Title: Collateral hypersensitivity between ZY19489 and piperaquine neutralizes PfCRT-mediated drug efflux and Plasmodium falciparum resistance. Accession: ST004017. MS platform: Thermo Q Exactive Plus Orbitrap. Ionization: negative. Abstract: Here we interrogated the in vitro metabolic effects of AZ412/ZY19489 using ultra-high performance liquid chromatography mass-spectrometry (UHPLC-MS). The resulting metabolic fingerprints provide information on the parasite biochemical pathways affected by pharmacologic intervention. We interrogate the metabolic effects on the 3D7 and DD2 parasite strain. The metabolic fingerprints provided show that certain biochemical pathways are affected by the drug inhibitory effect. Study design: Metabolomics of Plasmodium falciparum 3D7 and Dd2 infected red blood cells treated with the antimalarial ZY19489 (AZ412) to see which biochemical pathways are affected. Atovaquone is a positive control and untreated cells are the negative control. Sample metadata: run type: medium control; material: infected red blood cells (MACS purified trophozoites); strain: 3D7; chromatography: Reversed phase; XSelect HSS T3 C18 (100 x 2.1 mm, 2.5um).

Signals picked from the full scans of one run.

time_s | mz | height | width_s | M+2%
1138 | 452.304 | 7.2e4 | 5 | -
1138 | 411.324 | 6.2e4 | 8 | -
1138 | 352.251 | 5.9e4 | 7 | -
1138 | 566.456 | 1.2e5 | 7 | -
1138 | 427.356 | 6.9e4 | 13 | -
1140 | 429.299 | 1.6e5 | 7 | -
1140 | 424.308 | 1.2e5 | 8 | -
1140 | 451.356 | 5.8e5 | 6 | -
1140 | 395.293 | 2.8e5 | 7 | -
1140 | 387.251 | 5.5e4 | 39 | -
1141 | 255.172 | 1.2e5 | 7 | -
1141 | 303.194 | 1.0e5 | 14 | -
1141 | 427.311 | 8.0e4 | 6 | -
1142 | 453.372 | 4.3e5 | 7 | -
1142 | 262.039 | 2.2e5 | 49 | -
1142 | 393.350 | 2.1e5 | 8 | -
1142 | 293.188 | 2.0e5 | 7 | -
1142 | 484.377 | 1.4e5 | 6 | -
1142 | 429.327 | 1.0e5 | 7 | -
1142 | 306.046 | 8.6e4 | 30 | -
1142 | 363.207 | 8.2e4 | 13 | -
1142 | 388.247 | 6.8e4 | 10 | -
1142 | 470.398 | 6.6e4 | 7 | -
1143 | 326.199 | 6.3e5 | 7 | -
1143 | 300.183 | 3.1e5 | 23 | -
1143 | 388.234 | 2.9e5 | 6 | -
1143 | 347.212 | 1.5e5 | 7 | -
1143 | 387.237 | 1.4e5 | 5 | -
1143 | 344.209 | 7.5e4 | 45 | -
1143 | 387.324 | 7.2e4 | 10 | -
1143 | 310.276 | 6.1e4 | 8 | -
1143 | 510.393 | 5.6e4 | 8 | -
1143 | 357.241 | 4.2e5 | 11 | -
1143 | 384.196 | 1.0e5 | 8 | -
1143 | 340.287 | 7.5e4 | 10 | -
1143 | 254.213 | 5.7e4 | 6 | -
1143 | 320.220 | 5.6e4 | 7 | -
1144 | 327.230 | 3.0e5 | 9 | -
1144 | 376.235 | 9.5e4 | 7 | -
1144 | 262.146 | 7.5e4 | 7 | -
1144 | 309.183 | 7.5e4 | 7 | -
1145 | 352.191 | 1.3e5 | 6 | -
1145 | 469.366 | 1.2e5 | 9 | -
1145 | 298.167 | 1.2e5 | 15 | -
1145 | 342.303 | 5.7e5 | 7 | -
1145 | 304.214 | 6.4e4 | 7 | -
1145 | 288.175 | 6.3e4 | 7 | -
1146 | 366.303 | 3.2e5 | 5 | 41
1146 | 251.214 | 2.2e5 | 6 | -
1146 | 267.209 | 6.7e4 | 14 | -
1146 | 328.214 | 5.7e5 | 35 | -
1146 | 291.186 | 2.9e5 | 13 | 32
1146 | 304.170 | 2.3e5 | 10 | 37
1146 | 255.209 | 2.0e5 | 14 | -
1146 | 308.261 | 1.8e5 | 5 | -
1146 | 361.228 | 1.3e5 | 18 | 34
1146 | 353.319 | 1.3e5 | 6 | -
1146 | 386.329 | 1.0e5 | 7 | -
1146 | 413.340 | 8.6e4 | 8 | -
1146 | 511.377 | 8.2e4 | 7 | -
1146 | 498.393 | 6.1e4 | 5 | -
1147 | 401.340 | 6.1e5 | 8 | -
1147 | 367.298 | 5.8e5 | 17 | -
1147 | 485.361 | 5.2e5 | 4 | -
1147 | 278.154 | 3.6e5 | 5 | 32
1147 | 338.271 | 3.4e5 | 5 | -
1147 | 347.206 | 2.8e5 | 7 | 25
1147 | 469.330 | 2.4e5 | 5 | -
1147 | 324.181 | 1.7e5 | 5 | -
1147 | 308.188 | 1.5e5 | 24 | -
1147 | 262.182 | 1.3e5 | 33 | -
1147 | 377.295 | 1.1e5 | 8 | -
1147 | 525.393 | 9.5e4 | 6 | -
1147 | 267.172 | 8.0e4 | 10 | -
1147 | 369.249 | 6.2e4 | 30 | -
1147 | 483.346 | 6.1e4 | 8 | -
1147 | 495.382 | 5.8e4 | 8 | -
1148 | 250.218 | 1.4e5 | 5 | -
1148 | 338.166 | 9.9e4 | 5 | -
1148 | 524.409 | 5.6e4 | 5 | -
1148 | 553.388 | 3.7e5 | 4 | -
1148 | 370.228 | 8.5e4 | 6 | -
1148 | 542.419 | 7.6e4 | 5 | -
1148 | 541.388 | 6.0e4 | 5 | -
1148 | 490.265 | 5.5e4 | 5 | -
1149 | 368.318 | 4.4e5 | 6 | -
1149 | 334.251 | 4.4e5 | 7 | -
1149 | 346.180 | 3.8e5 | 7 | 34
1149 | 416.228 | 3.5e5 | 5 | -
1149 | 537.356 | 9.8e4 | 6 | -
1149 | 319.198 | 6.6e4 | 8 | -
1149 | 314.198 | 5.5e5 | 18 | -
1149 | 372.221 | 3.1e5 | 5 | -
1149 | 415.232 | 1.7e5 | 5 | -
1149 | 406.192 | 1.3e5 | 5 | -
1149 | 621.414 | 1.1e5 | 4 | -
1149 | 271.204 | 9.4e4 | 20 | -
1149 | 539.372 | 6.4e4 | 11 | -
1150 | 392.207 | 1.3e5 | 5 | -
1150 | 371.225 | 6.6e4 | 4 | -
1150 | 317.201 | 1.8e5 | 8 | -
1150 | 357.277 | 1.4e5 | 8 | -
1150 | 290.154 | 8.2e4 | 7 | -
1150 | 434.312 | 7.0e4 | 6 | -
1151 | 328.287 | 5.1e5 | 6 | -
1151 | 329.246 | 4.6e5 | 7 | -
1151 | 415.356 | 1.4e5 | 7 | -
1151 | 305.201 | 1.4e5 | 5 | -
1151 | 389.246 | 1.0e5 | 7 | -
1151 | 345.277 | 6.3e4 | 12 | -
1152 | 397.308 | 2.4e5 | 7 | -
1152 | 373.178 | 9.8e4 | 5 | -
1152 | 357.233 | 8.1e4 | 7 | -
1152 | 479.387 | 6.5e4 | 5 | -
1152 | 319.217 | 5.9e5 | 5 | 33
1152 | 294.172 | 3.5e5 | 8 | -
1152 | 365.246 | 2.5e5 | 7 | -
1152 | 346.261 | 2.2e5 | 7 | 27
1152 | 362.256 | 8.9e4 | 7 | -
1152 | 313.167 | 7.2e4 | 5 | -
1152 | 367.225 | 5.5e4 | 45 | -
1153 | 373.313 | 1.8e5 | 5 | -
1153 | 408.280 | 1.2e5 | 5 | -
1153 | 329.218 | 1.1e5 | 23 | -
1153 | 322.217 | 1.0e5 | 5 | -
1153 | 283.240 | 6.8e4 | 7 | -
1153 | 324.183 | 6.8e4 | 6 | -
1153 | 281.177 | 1.9e5 | 7 | -
1153 | 395.329 | 1.8e5 | 5 | -
1153 | 418.317 | 1.0e5 | 5 | -
1153 | 394.295 | 9.8e4 | 5 | -
1153 | 356.282 | 7.3e4 | 5 | -
1153 | 357.314 | 7.2e4 | 13 | -
1154 | 350.175 | 9.8e4 | 6 | -
1154 | 341.198 | 9.5e4 | 5 | -
1154 | 541.460 | 6.9e4 | 5 | -
1155 | 264.138 | 2.8e5 | 6 | 35
1155 | 332.245 | 2.3e5 | 5 | -
1155 | 309.256 | 1.7e5 | 5 | -
1155 | 391.275 | 1.6e5 | 7 | 28
1155 | 380.209 | 1.2e5 | 8 | -
1155 | 416.323 | 6.0e4 | 10 | -
1155 | 579.513 | 1.1e5 | 4 | -
1155 | 526.460 | 9.1e4 | 8 | -
1155 | 384.313 | 6.9e4 | 9 | -
1156 | 353.282 | 3.2e5 | 8 | -
1156 | 493.366 | 1.3e5 | 6 | -
1156 | 360.202 | 1.1e5 | 6 | -
1156 | 521.397 | 9.7e4 | 4 | -
1156 | 394.225 | 9.4e4 | 18 | -
1156 | 385.236 | 9.1e4 | 14 | -
1156 | 408.313 | 8.0e4 | 5 | -
1156 | 521.361 | 5.7e4 | 6 | -
1156 | 396.324 | 5.4e5 | 5 | -
1156 | 339.230 | 4.5e5 | 7 | -
1156 | 330.185 | 3.5e5 | 6 | 49
1157 | 359.212 | 2.6e5 | 11 | 34
1157 | 399.251 | 2.2e5 | 8 | -
1157 | 375.207 | 2.1e5 | 6 | 28
1157 | 509.397 | 1.5e5 | 5 | -
1157 | 275.187 | 7.1e4 | 8 | -
1157 | 471.345 | 6.7e4 | 5 | -
1157 | 283.204 | 6.4e4 | 23 | -
1157 | 304.157 | 5.7e4 | 7 | -
1158 | 412.272 | 4.4e5 | 7 | -
1158 | 316.170 | 2.7e5 | 19 | 35
1158 | 320.201 | 2.4e5 | 18 | 33
1158 | 323.235 | 2.3e5 | 12 | -
1158 | 388.227 | 1.6e5 | 9 | 37
1158 | 537.393 | 8.6e4 | 5 | -
1158 | 391.979 | 3.8e5 | 5 | -
1158 | 402.008 | 3.7e5 | 5 | -
1158 | 314.235 | 2.3e5 | 9 | -
1158 | 393.976 | 1.3e5 | 5 | -
1158 | 460.030 | 1.2e5 | 4 | -
1159 | 266.177 | 5.1e5 | 19 | -
1159 | 352.191 | 2.9e5 | 6 | 35
1159 | 316.250 | 2.4e5 | 5 | -
1159 | 279.209 | 2.3e5 | 8 | -
1159 | 376.235 | 1.6e5 | 6 | -
1159 | 333.196 | 1.5e5 | 28 | -
1159 | 288.219 | 1.3e5 | 6 | -
1159 | 345.249 | 1.0e5 | 13 | -
1159 | 381.249 | 9.4e4 | 6 | -
1159 | 435.986 | 9.3e4 | 4 | -
1159 | 324.196 | 6.6e4 | 5 | -
1159 | 284.188 | 5.0e5 | 9 | -
1159 | 293.177 | 4.6e5 | 6 | -
1159 | 407.257 | 2.0e5 | 6 | -
1159 | 345.241 | 2.0e5 | 11 | -
1159 | 285.219 | 1.3e5 | 29 | -
1159 | 375.251 | 8.3e4 | 7 | -
1159 | 351.230 | 8.1e4 | 61 | -
1159 | 343.225 | 7.9e4 | 51 | -
1159 | 579.404 | 5.9e4 | 9 | -
1159 | 563.408 | 5.6e4 | 6 | -
1159 | 526.388 | 5.6e4 | 13 | -
1159 | 329.154 | 5.5e4 | 4 | -
1160 | 333.178 | 2.5e5 | 9 | -
1160 | 362.218 | 1.3e5 | 7 | -
1160 | 311.976 | 9.4e4 | 5 | -
1160 | 596.430 | 6.2e4 | 6 | -
1160 | 309.172 | 6.0e4 | 8 | -
1160 | 390.213 | 5.7e4 | 4 | -
1160 | 358.205 | 5.6e4 | 5 | -
1160 | 378.191 | 5.5e4 | 4 | -
1160 | 355.225 | 3.8e5 | 11 | 11
1160 | 402.212 | 3.7e5 | 5 | -
1160 | 286.203 | 3.6e5 | 16 | -
1160 | 401.216 | 1.8e5 | 5 | -
1160 | 318.230 | 1.5e5 | 12 | -
1160 | 372.240 | 1.4e5 | 23 | -
1160 | 372.221 | 1.2e5 | 6 | -
1160 | 350.235 | 1.2e5 | 7 | -
1160 | 251.177 | 1.1e5 | 6 | -
1160 | 415.232 | 6.5e4 | 6 | -
1160 | 392.207 | 5.8e4 | 6 | -
1160 | 361.221 | 5.6e4 | 6 | -
1161 | 366.230 | 2.6e5 | 17 | -
1161 | 306.186 | 7.6e4 | 6 | -
1161 | 484.377 | 7.3e4 | 17 | -
1161 | 389.240 | 6.0e4 | 13 | -
1161 | 388.246 | 5.7e4 | 10 | -
1161 | 368.209 | 5.6e4 | 51 | -
1161 | 406.192 | 5.5e4 | 5 | -
1162 | 330.230 | 4.2e5 | 6 | -
1162 | 315.194 | 9.5e4 | 6 | -
1162 | 339.303 | 2.5e5 | 9 | -
1163 | 278.177 | 6.1e5 | 8 | -
1163 | 345.196 | 2.8e5 | 6 | 34
1163 | 385.308 | 2.3e5 | 11 | -
1163 | 418.317 | 1.5e5 | 10 | -
1163 | 346.225 | 1.3e5 | 16 | -
1163 | 381.241 | 9.8e4 | 69 | -
1163 | 309.220 | 5.1e5 | 6 | -
1163 | 349.227 | 4.3e5 | 6 | -
1163 | 313.251 | 2.3e5 | 6 | -
1163 | 373.313 | 2.3e5 | 9 | -
1163 | 313.214 | 2.2e5 | 9 | -
1163 | 351.225 | 1.4e5 | 6 | -
1163 | 408.280 | 1.3e5 | 9 | -
1163 | 622.519 | 9.7e4 | 3 | -
1163 | 394.295 | 8.8e4 | 10 | -
1163 | 652.602 | 7.6e4 | 4 | -
1163 | 417.320 | 7.5e4 | 5 | -
1163 | 311.272 | 5.9e4 | 5 | -
1163 | 467.351 | 5.5e4 | 27 | -
1164 | 423.324 | 2.4e5 | 11 | -
1164 | 459.271 | 2.3e5 | 6 | -
1164 | 347.212 | 1.8e5 | 10 | -
1164 | 413.340 | 1.4e5 | 10 | -
1164 | 458.274 | 1.1e5 | 5 | -
1164 | 389.223 | 1.1e5 | 8 | -
1164 | 575.420 | 7.4e4 | 6 | -
1164 | 480.219 | 6.3e4 | 3 | -
1164 | 455.387 | 6.2e4 | 17 | -
1164 | 319.198 | 5.9e4 | 5 | -
1164 | 661.566 | 5.6e4 | 2 | -
1165 | 702.520 | 1.3e5 | 3 | -
1165 | 427.355 | 1.1e5 | 9 | -
1165 | 697.541 | 9.0e4 | 4 | -
1165 | 290.177 | 7.6e4 | 9 | -
1165 | 411.263 | 7.3e4 | 5 | -
1165 | 482.284 | 6.2e4 | 3 | -
1165 | 350.212 | 6.0e4 | 9 | -
1165 | 268.229 | 1.1e5 | 5 | -
1165 | 636.462 | 7.2e4 | 4 | -
1166 | 297.219 | 4.3e5 | 11 | -
1166 | 596.539 | 1.2e5 | 5 | -
1166 | 401.267 | 8.1e4 | 16 | -
1166 | 510.393 | 6.4e4 | 8 | -
1166 | 283.240 | 2.0e5 | 9 | -
1166 | 332.272 | 1.3e5 | 5 | -
1166 | 337.288 | 9.9e4 | 7 | -
1166 | 448.327 | 9.9e4 | 7 | -
1166 | 414.299 | 6.3e4 | 6 | -
1166 | 426.250 | 5.8e4 | 19 | -
1166 | 582.487 | 5.6e4 | 3 | -
1166 | 344.260 | 5.5e4 | 5 | -
1167 | 373.264 | 5.4e5 | 6 | 33
1167 | 329.210 | 1.8e5 | 5 | -
1167 | 322.276 | 1.1e5 | 6 | -
1167 | 404.270 | 1.1e5 | 10 | -
1167 | 509.361 | 1.1e5 | 6 | -
1167 | 595.508 | 8.8e4 | 6 | -
1167 | 332.201 | 6.4e4 | 13 | -
1167 | 496.341 | 6.3e4 | 5 | -
1167 | 346.240 | 6.3e4 | 4 | -
1167 | 385.228 | 6.0e4 | 9 | -
1167 | 368.293 | 2.0e5 | 6 | -
1167 | 333.220 | 1.6e5 | 6 | -
1167 | 263.214 | 1.0e5 | 6 | -
1167 | 362.256 | 8.8e4 | 5 | -
1167 | 256.229 | 8.5e4 | 6 | -
1167 | 400.291 | 7.1e4 | 12 | -
1167 | 293.225 | 5.6e4 | 17 | -
1168 | 316.250 | 3.5e5 | 6 | -
1168 | 293.188 | 2.3e5 | 6 | -
1168 | 479.387 | 1.2e5 | 6 | -
1168 | 292.206 | 9.4e4 | 5 | -
1168 | 493.366 | 6.4e4 | 5 | -
1169 | 303.230 | 2.8e5 | 5 | -
1169 | 302.235 | 1.1e5 | 6 | -
1169 | 276.198 | 7.0e4 | 8 | -
1169 | 481.366 | 6.4e4 | 7 | -
1169 | 265.193 | 5.8e4 | 6 | -
1169 | 452.387 | 5.5e4 | 5 | -
1169 | 302.190 | 4.5e5 | 5 | -
1169 | 315.266 | 2.9e5 | 6 | -
1169 | 363.230 | 1.8e5 | 7 | -
1169 | 304.187 | 1.6e5 | 5 | -
1169 | 415.283 | 1.2e5 | 44 | -
1169 | 391.239 | 1.2e5 | 6 | -
1169 | 382.225 | 9.1e4 | 49 | -
1169 | 351.207 | 7.2e4 | 22 | -
1169 | 500.409 | 6.8e4 | 6 | -
1169 | 579.513 | 6.3e4 | 5 | -
1169 | 337.215 | 6.0e4 | 37 | -
1169 | 379.225 | 5.9e4 | 18 | -
1169 | 258.208 | 5.7e4 | 12 | -
1170 | 250.146 | 1.9e5 | 6 | -
1170 | 333.202 | 1.0e5 | 4 | -
1170 | 369.313 | 7.8e4 | 5 | -
1170 | 420.223 | 6.0e4 | 3 | -
1170 | 499.377 | 5.8e4 | 5 | -
1170 | 322.186 | 2.6e5 | 5 | -
1170 | 414.307 | 2.3e5 | 13 | -
1170 | 306.209 | 1.5e5 | 7 | -
1170 | 364.215 | 1.5e5 | 12 | -
1170 | 321.190 | 1.3e5 | 3 | -
1170 | 483.382 | 1.1e5 | 5 | -
1170 | 320.209 | 1.1e5 | 8 | -
1170 | 350.283 | 1.1e5 | 8 | -
1170 | 437.340 | 9.8e4 | 8 | -
1170 | 466.367 | 6.0e4 | 9 | -
1170 | 466.330 | 5.6e4 | 31 | -
1171 | 360.241 | 5.3e5 | 8 | -
1171 | 480.346 | 2.9e5 | 7 | -
1171 | 288.219 | 2.4e5 | 5 | -
1171 | 395.329 | 2.1e5 | 6 | -
1171 | 317.201 | 2.0e5 | 6 | -
1171 | 336.196 | 1.7e5 | 12 | -
1171 | 322.204 | 1.3e5 | 51 | -
1171 | 294.220 | 1.2e5 | 5 | -
1171 | 324.196 | 1.2e5 | 5 | -
1171 | 317.225 | 1.1e5 | 5 | -
1171 | 426.324 | 1.0e5 | 6 | -
1171 | 482.398 | 8.3e4 | 3 | -
1171 | 307.204 | 5.6e4 | 36 | -
1172 | 325.251 | 4.5e5 | 5 | -
1172 | 281.224 | 4.2e5 | 9 | -
1172 | 301.206 | 3.9e5 | 5 | 33
1172 | 356.201 | 1.8e5 | 6 | -
1172 | 358.199 | 7.0e4 | 5 | -
1172 | 319.198 | 6.5e4 | 6 | -
1172 | 377.222 | 6.4e4 | 21 | -
1172 | 349.214 | 5.9e4 | 15 | -
1172 | 543.476 | 6.4e4 | 2 | -
1173 | 415.319 | 4.7e5 | 14 | -
1173 | 408.311 | 2.5e5 | 6 | -
1173 | 592.544 | 2.3e5 | 3 | -
1173 | 608.539 | 1.1e5 | 3 | -
1173 | 367.310 | 1.0e5 | 4 | -
1173 | 637.456 | 7.1e4 | 2 | -
1173 | 553.460 | 6.2e4 | 5 | -
1173 | 406.244 | 5.9e4 | 10 | -
1173 | 372.312 | 5.9e4 | 3 | -
1173 | 298.240 | 5.5e4 | 18 | -
1173 | 422.296 | 4.5e5 | 6 | -
1173 | 650.477 | 2.7e5 | 5 | -
1173 | 501.278 | 2.0e5 | 6 | -
1173 | 647.539 | 1.9e5 | 4 | -
1173 | 500.282 | 1.7e5 | 5 | -
1173 | 609.523 | 1.5e5 | 5 | -
1173 | 576.404 | 1.2e5 | 5 | -
1173 | 723.567 | 1.2e5 | 5 | -
1173 | 431.336 | 1.2e5 | 6 | -
1173 | 545.285 | 1.2e5 | 6 | -
1173 | 593.528 | 1.1e5 | 7 | -
1173 | 721.551 | 1.1e5 | 5 | -
1173 | 583.507 | 1.0e5 | 3 | -
1173 | 633.498 | 9.6e4 | 3 | -
1173 | 716.558 | 9.4e4 | 3 | -
1173 | 663.472 | 7.4e4 | 6 | -
1173 | 526.497 | 7.3e4 | 5 | -
1173 | 611.539 | 7.0e4 | 4 | -
1173 | 411.251 | 7.0e4 | 39 | -
1173 | 278.213 | 6.8e4 | 8 | -
1173 | 485.434 | 6.6e4 | 6 | -
1173 | 625.518 | 6.4e4 | 4 | -
1173 | 709.514 | 6.3e4 | 3 | -
1173 | 675.604 | 6.0e4 | 3 | -
1173 | 607.507 | 6.0e4 | 6 | -
1173 | 627.534 | 5.5e4 | 3 | -
1173 | 610.555 | 5.5e4 | 3 | -
1174 | 432.332 | 2.2e5 | 7 | -
1174 | 668.488 | 1.4e5 | 5 | -
1174 | 694.576 | 1.1e5 | 3 | -
1174 | 624.461 | 1.0e5 | 5 | -
1174 | 604.448 | 7.0e4 | 5 | -
